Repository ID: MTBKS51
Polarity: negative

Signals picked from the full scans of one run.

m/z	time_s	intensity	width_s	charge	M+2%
395.260	1026	1.3e1	4	-	-
671.492	1027	5.7e1	6	-	-
1000.790	1027	4.8e1	5	-	-
497.332	1027	2.8e1	4	-	-
713.165	1027	2.4e1	13	-	-
874.643	1027	2.4e1	4	-	-
790.561	1027	2.1e1	6	-	-
486.288	1027	2.0e1	5	-	-
222.837	1027	1.7e1	7	-	-
102.937	1027	1.5e1	4	-	-
857.661	1027	1.4e1	4	-	-
832.605	1027	4.8e1	4	-	-
931.671	1027	4.7e1	9	1	50
649.244	1027	3.2e1	7	-	-
741.505	1027	3.0e1	8	-	-
727.485	1027	3.0e1	4	-	-
795.595	1027	2.6e1	6	-	-
1009.736	1027	2.6e1	4	-	-
1089.781	1027	2.1e1	4	-	-
113.925	1028	5.0e1	69	-	-
1078.785	1028	4.4e1	4	-	-
1107.810	1028	4.2e1	4	-	-
872.671	1028	1.7e1	3	-	-
573.433	1028	4.3e1	5	-	-
577.441	1028	3.1e1	4	-	-
164.836	1028	2.8e1	6	-	-
921.684	1028	2.5e1	9	-	-
1103.830	1028	2.4e1	11	-	-
957.688	1028	2.4e1	6	-	-
581.249	1028	2.4e1	3	-	-
709.561	1028	2.3e1	2	-	-
219.843	1028	2.3e1	3	-	-
1045.751	1028	1.8e1	3	-	-
859.613	1029	4.1e1	2	-	-
656.511	1029	2.8e1	5	-	-
925.222	1029	2.6e1	8	1	-
1161.835	1029	2.1e1	3	-	-
1155.803	1029	1.7e1	5	-	-
199.802	1029	4.5e1	4	-	-
1137.835	1029	2.9e1	3	-	-
924.641	1029	2.8e1	4	-	-
672.514	1029	2.6e1	4	-	-
939.666	1029	2.0e1	5	-	-
1049.778	1030	5.6e1	19	-	-
1149.829	1030	4.7e1	3	-	-
930.663	1030	3.7e1	7	-	-
848.614	1030	3.0e1	6	-	-
874.669	1030	2.7e1	7	-	-
1440.025	1030	2.7e1	5	-	-
293.176	1030	1.9e1	8	-	-
807.625	1030	1.7e1	8	-	-
199.849	1030	5.9e1	7	-	-
775.566	1030	3.5e1	5	-	-
875.649	1030	2.5e1	5	-	-
1153.828	1030	2.2e1	4	-	-
1033.773	1030	2.2e1	6	-	-
573.418	1031	4.9e1	4	-	-
577.452	1031	3.4e1	6	-	-
1154.777	1031	2.0e1	3	-	-
773.573	1032	4.8e1	4	-	-
885.660	1032	3.9e1	4	-	-
1001.760	1032	3.7e1	10	-	-
993.726	1032	2.7e1	7	-	-
667.458	1032	2.3e1	6	-	-
325.183	1032	2.0e1	6	-	-
1177.831	1032	1.8e1	4	-	-
844.620	1032	1.6e1	3	-	-
264.170	1032	1.5e1	6	-	-
234.818	1032	4.8e1	12	-	-
701.511	1032	4.1e1	8	-	-
832.606	1032	3.9e1	2	-	-
1179.816	1032	3.6e1	5	-	-
1123.844	1032	3.4e1	6	-	-
628.463	1032	2.3e1	5	-	-
132.897	1032	2.2e1	4	-	-
1441.003	1032	1.9e1	6	-	-
969.735	1032	1.9e1	4	-	-
693.512	1032	1.8e1	5	-	-
102.931	1032	1.3e1	3	-	-
114.931	1032	1.3e1	7	-	-
889.672	1033	4.2e1	7	-	-
201.853	1033	3.6e1	7	-	-
1089.814	1033	2.1e1	6	-	-
776.616	1033	2.1e1	6	-	-
713.493	1033	6.3e1	12	-	-
406.268	1033	3.5e1	13	-	-
118.899	1033	2.9e1	19	-	-
1151.860	1033	2.8e1	5	-	-
983.792	1033	1.5e1	4	-	-
847.619	1034	6.3e1	7	-	-
1117.808	1034	3.4e1	4	-	-
725.541	1034	5.9e1	5	-	-
1148.826	1034	5.5e1	4	-	-
687.511	1034	2.7e1	7	-	-
1155.817	1034	2.5e1	7	-	-
933.661	1034	2.4e1	5	-	-
438.348	1034	1.5e1	5	-	-
497.330	1035	2.4e1	4	-	-
978.690	1035	2.0e1	5	-	-
1137.866	1035	2.0e1	6	-	-
